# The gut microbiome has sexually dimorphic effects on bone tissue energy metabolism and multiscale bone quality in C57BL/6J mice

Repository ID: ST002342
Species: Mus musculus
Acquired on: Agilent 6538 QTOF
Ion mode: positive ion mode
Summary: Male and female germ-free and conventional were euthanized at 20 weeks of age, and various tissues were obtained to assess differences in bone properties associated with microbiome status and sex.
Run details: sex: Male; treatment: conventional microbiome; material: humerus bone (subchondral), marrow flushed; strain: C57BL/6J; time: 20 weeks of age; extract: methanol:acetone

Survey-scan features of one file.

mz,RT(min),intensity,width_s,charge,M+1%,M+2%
422.189,4.91,4.9e4,10,2,39,-
122.095,4.93,2.1e5,53,-,-,-
122.923,4.93,4.5e4,10,-,-,-
112.895,4.93,2.7e4,14,-,-,-
274.870,4.93,2.2e4,8,-,-,-
104.104,5.00,3.2e6,5,1,5,-
102.088,5.00,9.1e4,8,-,-,-
207.982,5.00,7.6e4,7,-,-,-
188.065,5.00,6.0e4,7,-,-,-
206.170,5.00,3.2e4,5,-,-,-
250.196,5.00,3.0e4,5,-,-,-
139.121,5.00,2.6e4,10,-,-,-
204.118,5.00,2.1e4,7,-,-,-
160.127,5.00,1.9e4,11,-,-,-
141.134,5.00,1.6e4,5,-,-,-
162.109,5.02,3.3e5,8,1,9,-
192.010,5.02,9.7e4,8,-,-,-
200.064,5.02,3.9e4,8,-,-,-
345.061,5.02,3.5e4,7,-,-,-
103.036,5.02,2.4e4,7,-,-,-
222.164,5.02,2.0e4,5,-,-,-
192.121,5.05,8.0e4,11,-,-,-
323.077,5.05,4.0e4,10,-,-,-
294.221,5.05,3.0e4,5,-,-,-
267.107,5.05,2.4e4,10,-,-,-
170.028,5.07,2.2e5,10,1,5,6
114.062,5.07,1.4e5,12,1,9,-
825.371,5.07,4.9e4,7,1,33,-
184.089,5.07,4.7e4,7,-,-,-
432.166,5.07,3.2e4,7,-,-,-
694.301,5.07,2.7e4,7,-,-,-
454.150,5.07,2.5e4,7,-,-,-
251.132,5.07,2.2e4,7,-,-,-
301.097,5.07,2.1e4,7,-,-,-
563.234,5.07,1.9e4,7,-,-,-
329.087,5.07,1.5e4,11,-,-,-
716.283,5.07,1.4e4,5,-,-,-
154.056,5.09,3.6e5,10,1,5,-
136.045,5.09,2.2e5,10,1,6,-
263.143,5.09,1.7e5,8,-,-,-
285.124,5.09,1.6e5,8,-,-,-
416.193,5.09,6.3e4,8,1,17,-
176.035,5.09,5.1e4,14,-,-,-
332.198,5.09,4.8e4,8,-,-,-
678.330,5.09,4.2e4,7,-,-,-
809.393,5.09,4.0e4,5,-,-,-
438.173,5.09,3.5e4,8,-,-,-
115.048,5.09,3.2e4,12,-,-,-
547.263,5.09,2.8e4,7,-,-,-
525.277,5.09,2.4e4,8,-,-,-
264.143,5.09,1.9e4,8,-,-,-
700.307,5.09,1.5e4,7,-,-,-
132.075,5.11,4.6e6,11,1,5,-
120.078,5.11,5.9e5,10,1,9,-
103.053,5.11,1.1e5,10,-,-,-
307.108,5.11,5.0e4,11,-,-,-
166.083,5.11,3.6e4,10,-,-,-
288.174,5.11,1.8e4,5,-,-,-
131.046,5.11,1.7e4,10,-,-,-
137.073,5.11,1.6e4,10,-,-,-
266.193,5.14,4.0e4,8,-,-,-
849.434,5.14,3.7e4,10,1,40,-
107.045,5.14,2.9e4,10,-,-,-
444.199,5.14,1.5e4,8,-,-,-
136.074,5.16,1.7e5,10,-,-,-
123.042,5.16,8.7e4,10,-,-,-
165.050,5.16,7.2e4,10,-,-,-
203.135,5.16,6.9e4,10,-,-,-
208.112,5.16,6.5e4,10,-,-,-
119.048,5.16,4.3e4,10,-,-,-
118.082,5.16,3.1e4,11,-,-,-
182.075,5.16,2.7e4,10,-,-,-
147.041,5.16,2.6e4,10,-,-,-
833.464,5.16,1.8e4,10,-,-,-
176.159,5.18,1.9e5,8,1,10,-
310.218,5.18,7.0e4,8,-,-,-
241.152,5.18,5.8e4,16,-,-,-
354.244,5.18,5.5e4,8,1,23,-
376.187,5.18,4.6e4,10,1,19,-
133.028,5.18,3.2e4,8,-,-,-
310.169,5.18,3.0e4,8,-,-,-
231.164,5.18,1.3e4,14,-,-,-
172.130,5.20,1.2e5,7,-,-,-
148.038,5.20,9.9e4,11,-,-,-
398.270,5.20,2.9e4,8,-,-,-
356.223,5.20,2.0e4,7,-,-,-
204.093,5.20,1.8e4,8,-,-,-
233.146,5.20,1.6e4,7,-,-,-
129.098,5.20,1.6e4,8,-,-,-
102.053,5.23,8.6e4,11,-,-,-
148.055,5.23,4.9e4,11,-,-,-
192.020,5.23,2.9e4,7,-,-,-
214.003,5.23,1.9e4,10,-,-,-
143.078,5.23,1.7e4,5,-,-,-
229.976,5.23,1.4e4,8,-,-,-
100.109,5.25,1.3e5,11,1,8,-
365.293,5.25,1.1e5,5,1,20,-
230.155,5.25,7.0e4,12,-,-,-
288.068,5.25,5.1e4,12,-,-,-
317.153,5.25,2.5e4,8,-,-,-
174.143,5.25,2.4e4,10,-,-,-
142.082,5.25,2.2e4,14,-,-,-
836.529,5.25,2.1e4,16,1,59,-
485.351,5.25,2.1e4,7,-,-,-
192.155,5.25,1.9e4,20,-,-,-
442.295,5.25,1.9e4,8,-,-,-
188.069,5.25,1.7e4,10,-,-,-
270.060,5.25,1.5e4,12,-,-,-
210.154,5.25,1.5e4,8,-,-,-
347.287,5.25,1.4e4,5,-,-,-
229.149,5.27,5.6e5,14,-,-,-
220.090,5.27,2.4e4,7,-,-,-
310.052,5.27,1.7e4,14,-,-,-
288.197,5.30,2.3e4,8,-,-,-
126.019,5.30,2.0e4,16,-,-,-
130.084,5.30,2.0e4,11,-,-,-
274.185,5.30,1.5e4,7,-,-,-
357.209,5.32,1.7e5,11,1,19,4
122.068,5.32,1.0e5,10,1,8,-
144.045,5.32,2.9e4,8,-,-,-
348.007,5.32,1.4e4,14,-,-,-
123.088,5.34,1.6e5,241,-,-,-
458.228,5.36,2.3e4,10,2,56,-
450.237,5.39,6.1e4,10,2,42,-
877.485,5.39,2.7e4,10,1,42,-
116.069,5.41,3.1e5,14,1,7,-
138.097,5.41,8.1e4,20,1,10,-
138.052,5.41,6.0e4,12,-,-,-
296.044,5.41,2.8e4,14,-,-,-
124.148,5.41,2.4e4,8,-,-,-
590.285,5.41,1.7e4,8,-,-,-
343.287,5.41,1.4e4,11,-,-,-
381.243,5.41,1.3e4,12,-,-,-
160.031,5.43,1.4e4,11,-,-,-
397.250,5.45,1.5e4,12,-,-,-
133.928,5.48,1.9e4,84,-,-,-
207.010,5.48,1.8e4,20,-,-,-
194.112,5.50,1.4e4,14,-,-,-
191.038,5.52,4.4e4,20,-,-,-
130.048,5.59,1.2e5,18,1,8,-
297.176,5.59,1.7e4,11,-,-,-
464.308,5.59,1.4e4,12,-,-,-
158.114,5.61,9.7e4,18,1,10,-
438.289,5.61,3.6e4,11,1,25,-
921.510,5.64,2.0e4,10,1,39,-
526.282,5.66,2.8e5,11,1,32,-
144.099,5.66,1.9e5,19,1,9,-
472.247,5.66,4.9e4,10,2,44,-
283.160,5.66,3.9e4,16,1,14,-
166.079,5.66,2.1e4,16,-,-,-
480.239,5.66,1.6e4,10,1,25,-
502.284,5.68,5.6e4,12,1,30,25
480.300,5.70,3.4e4,11,1,26,-
482.314,5.73,6.0e4,11,1,27,-
478.282,5.73,3.8e4,12,1,26,-
140.066,5.75,2.5e5,20,1,6,-
257.141,5.75,2.3e5,19,1,11,-
156.039,5.75,6.4e4,22,-,-,-
118.082,5.77,1.9e6,20,1,6,1
454.283,5.77,4.1e4,12,1,26,-
627.526,5.82,1.5e4,14,1,46,-
909.534,5.84,1.3e4,14,1,45,-
494.264,5.89,6.4e4,8,2,46,-
878.557,5.89,3.3e4,8,1,60,-
502.253,5.89,2.0e4,10,2,47,-
854.560,5.93,2.5e4,10,1,51,-
192.097,5.95,3.2e4,10,-,-,-
790.566,5.95,2.2e4,8,1,42,-
834.589,5.98,1.7e5,8,1,52,22
832.571,5.98,9.9e4,8,1,45,-
856.574,5.98,2.8e4,10,1,47,-
852.538,5.98,2.1e4,8,1,56,-
830.555,6.00,1.7e5,7,1,49,-
806.556,6.02,1.0e6,7,1,49,24
828.542,6.02,1.3e5,7,1,51,-
810.591,6.02,1.0e5,8,1,47,20
125.087,6.02,8.9e4,94,-,-,-
804.542,6.02,8.1e4,10,1,54,-
478.320,6.02,3.8e4,16,1,28,-
844.515,6.02,2.6e4,8,1,54,-
792.582,6.02,2.3e4,8,1,55,108
430.742,6.02,1.6e4,8,-,-,-
451.160,6.02,1.5e4,15,-,-,-
782.559,6.04,3.4e5,8,1,47,-
113.068,6.04,1.8e4,31,-,-,-
138.097,6.07,7.4e4,15,-,-,-
768.583,6.07,4.0e4,7,1,44,43
778.526,6.07,1.9e4,10,-,-,-
786.592,6.09,1.3e5,8,1,47,-
784.574,6.09,1.1e5,10,1,43,-
524.265,6.09,2.0e4,7,2,43,-
159.073,6.09,1.9e4,30,-,-,-
124.082,6.11,1.1e6,65,-,-,-
516.277,6.11,7.3e4,8,2,52,-
780.546,6.11,5.9e4,10,1,48,-
772.609,6.11,1.8e4,7,1,52,-
758.560,6.14,3.7e5,7,1,44,-
760.572,6.14,3.0e5,7,1,41,14
138.101,6.14,7.3e4,19,-,-,-
732.542,6.16,6.8e4,8,1,43,-
744.582,6.16,5.9e4,7,1,40,-
746.596,6.16,5.1e4,7,-,-,-
756.540,6.16,4.8e4,10,1,46,-
730.529,6.16,1.6e4,7,-,-,-
734.557,6.18,1.8e5,7,1,44,11
720.580,6.20,4.7e4,7,-,-,-
706.534,6.20,3.1e4,8,1,38,-
570.272,6.23,2.1e4,19,1,32,-
526.306,6.27,1.3e4,26,1,37,-
538.293,6.32,5.9e4,8,2,57,-
546.279,6.32,1.7e4,10,2,43,-
186.100,6.48,7.0e4,7,1,8,5
127.028,6.48,5.2e4,8,-,-,-
131.927,6.48,2.8e4,116,-,-,-
252.075,6.48,1.5e4,7,-,-,-
230.092,6.50,6.7e4,8,1,12,-
560.300,6.54,5.2e4,8,2,56,-
568.289,6.54,1.5e4,8,-,-,-
813.673,6.57,3.6e4,7,1,50,-
815.688,6.57,2.1e4,7,1,44,-
811.661,6.59,2.7e4,8,1,51,-
100.953,6.61,3.6e4,191,-,-,-
787.655,6.61,1.4e4,8,1,58,-
344.158,6.66,1.3e5,8,1,17,7
300.169,6.66,4.3e4,8,1,19,-
382.113,6.66,3.2e4,10,1,20,13
334.115,6.66,1.9e4,8,-,-,-
366.137,6.68,2.4e5,8,1,20,6
279.072,6.68,3.3e4,8,-,-,-
139.031,6.68,1.8e4,8,-,-,-
731.601,6.68,1.7e4,5,1,49,-
703.569,6.70,7.0e4,7,1,45,14
124.963,6.70,2.0e4,166,-,-,-
725.546,6.70,1.4e4,7,-,-,-
242.126,6.73,5.8e4,11,1,15,-
203.145,6.73,1.7e4,25,-,-,-
380.117,6.73,1.6e4,12,-,-,-
286.117,6.75,5.9e4,10,1,14,-
221.030,6.75,4.2e4,10,1,10,-
582.319,6.75,4.1e4,7,2,54,-
324.072,6.75,2.1e4,10,1,22,-
192.054,6.75,1.7e4,10,-,-,-
309.104,6.75,1.6e4,10,-,-,-
278.074,6.75,1.4e4,19,-,-,-
308.096,6.77,9.8e4,10,-,-,-
103.952,6.82,2.6e4,198,-,-,-
276.094,6.82,1.9e4,8,-,-,-
352.126,6.86,1.9e4,8,-,-,-
480.338,6.88,2.1e4,7,-,-,-
568.330,6.93,1.7e6,7,1,31,-
590.311,6.93,3.9e5,7,1,34,13
570.346,6.93,2.1e5,8,1,24,9
606.286,6.93,4.8e4,7,1,33,-
362.109,6.93,4.4e4,10,-,-,-
303.643,6.93,3.7e4,7,-,-,-
1135.660,6.93,3.7e4,5,-,-,-
184.070,6.93,3.5e4,12,-,-,-
1157.639,6.93,3.3e4,5,-,-,-
311.628,6.93,2.8e4,7,2,41,-
240.095,6.93,2.7e4,12,-,-,-
595.290,6.93,2.2e4,5,-,-,-
622.249,6.93,1.9e4,7,-,-,-
544.330,6.95,3.8e5,7,1,31,-
524.361,6.95,2.8e5,7,1,29,-
546.344,6.95,1.1e5,7,1,27,-
566.317,6.95,8.9e4,7,1,31,-
604.326,6.95,2.8e4,8,2,57,-
548.362,6.95,1.8e4,10,-,-,-
1111.657,6.95,1.8e4,5,-,-,-
340.124,6.95,1.3e4,8,-,-,-
522.348,6.98,2.8e5,7,1,26,-
175.118,7.00,1.8e4,16,-,-,-
280.649,7.00,1.4e4,4,-,-,-
1063.659,7.00,1.3e4,5,-,-,-
496.331,7.02,1.5e6,7,1,26,4
520.331,7.02,4.7e5,7,1,26,-
542.311,7.02,1.3e5,8,1,32,-
104.104,7.02,1.3e5,15,1,6,-
312.021,7.02,5.9e4,11,-,-,-
534.291,7.02,4.3e4,7,-,-,-
1013.641,7.02,4.2e4,5,-,-,-
279.642,7.02,2.2e4,7,-,-,-
523.294,7.02,1.9e4,5,-,-,-
558.285,7.02,1.9e4,7,-,-,-
314.027,7.02,1.7e4,11,-,-,-
536.294,7.02,1.6e4,5,-,-,-
518.318,7.04,3.9e5,7,1,28,-
267.642,7.04,6.9e4,8,2,29,-
516.301,7.04,2.8e4,7,-,-,-
515.306,7.04,2.2e4,5,-,-,-
148.529,7.04,2.0e4,8,-,-,-
175.113,7.04,1.9e4,31,-,-,-
596.257,7.04,1.4e4,7,-,-,-
111.510,7.04,1.3e4,8,-,-,-
494.319,7.07,8.1e4,7,-,-,-
482.314,7.07,1.6e4,5,-,-,-
510.383,7.09,1.5e4,7,-,-,-
508.366,7.11,6.1e4,7,1,27,-
468.303,7.11,4.1e4,7,1,26,-
138.101,7.11,3.6e4,8,-,-,-
338.107,7.11,1.7e4,10,-,-,-
530.351,7.11,1.7e4,7,-,-,-
490.283,7.11,1.5e4,7,-,-,-
154.129,7.13,2.9e4,16,-,-,-
198.121,7.13,2.1e4,18,-,-,-
482.353,7.16,1.1e5,7,1,27,-
220.100,7.16,6.3e4,25,1,10,-
417.216,7.16,4.1e4,10,1,19,-
506.353,7.16,2.0e4,5,-,-,-
146.064,7.16,1.9e4,25,-,-,-
626.342,7.16,1.9e4,7,2,53,-
260.650,7.16,1.5e4,8,-,-,-
504.336,7.18,2.8e4,7,-,-,-
236.076,7.18,1.4e4,22,-,-,-
648.352,7.34,1.4e4,7,2,51,-
242.126,7.34,1.3e4,49,-,-,-
168.111,7.41,2.2e4,46,-,-,-
130.084,7.41,1.8e4,52,-,-,-
212.100,7.43,1.8e4,49,1,15,-
156.074,7.45,3.2e4,59,-,-,-
110.067,7.48,1.6e5,63,1,8,-
241.125,7.48,1.1e5,45,-,-,-
109.073,7.50,9.0e4,49,-,-,-
126.101,7.50,2.0e4,53,-,-,-
170.087,7.52,3.7e4,50,-,-,-
153.060,7.52,1.9e4,30,-,-,-
153.060,7.84,1.4e4,7,-,-,-
122.961,8.22,7.5e4,297,1,8,-
109.940,8.25,8.2e4,293,-,-,-
138.097,8.41,2.7e4,52,-,-,-
136.927,9.06,2.0e4,256,-,-,-
104.104,9.25,2.7e5,10,1,7,-
258.107,9.25,1.4e5,8,1,9,2
537.188,9.25,3.6e4,5,1,18,-
221.015,9.25,2.5e4,10,-,-,-
184.070,9.25,2.1e4,33,-,-,-
111.510,9.25,1.4e4,11,-,-,-
118.919,9.27,2.4e4,189,-,-,-
280.090,9.29,8.4e4,10,1,10,2
138.101,9.43,1.9e4,10,-,-,-
138.097,9.54,1.9e4,18,-,-,-
138.101,9.81,1.7e4,10,-,-,-
138.101,10.20,1.6e4,10,-,-,-
101.948,10.63,4.5e4,868,-,-,-
185.095,11.11,1.4e4,14,-,-,-
124.082,12.13,1.4e5,15,-,-,-
124.086,12.40,1.4e5,14,-,-,-
124.086,12.83,1.2e5,138,-,-,-
124.082,15.24,8.1e4,12,-,-,-
124.086,15.38,7.5e4,15,-,-,-
124.086,15.78,7.1e4,29,-,-,-
124.086,16.28,6.2e4,12,-,-,-
124.082,16.40,6.2e4,18,-,-,-
124.086,16.67,5.3e4,57,-,-,-
106.001,17.58,6.6e4,439,-,-,-
124.082,18.51,2.4e4,8,-,-,-
104.005,18.74,3.0e4,285,-,-,-
122.961,18.80,1.0e5,218,-,-,-
131.999,18.85,2.0e4,301,-,-,-
109.940,18.94,1.1e5,217,-,-,-
113.961,19.01,1.6e4,212,-,-,-
112.954,19.17,1.4e4,188,-,-,-
124.082,20.69,1.6e4,31,-,-,-
107.965,22.07,4.6e4,34,-,-,-
124.082,22.19,1.7e6,23,1,7,-
152.115,22.21,2.5e4,25,1,11,-
138.097,22.23,2.0e5,30,1,9,-
166.128,22.28,1.8e4,26,1,16,-
243.936,22.44,1.3e4,49,-,-,-
284.326,22.46,1.3e4,54,-,-,-
216.918,22.75,2.4e4,99,-,-,-
137.106,22.94,1.6e4,110,-,-,-
362.924,23.14,1.5e4,40,-,-,-
138.097,23.71,3.8e4,45,1,13,-
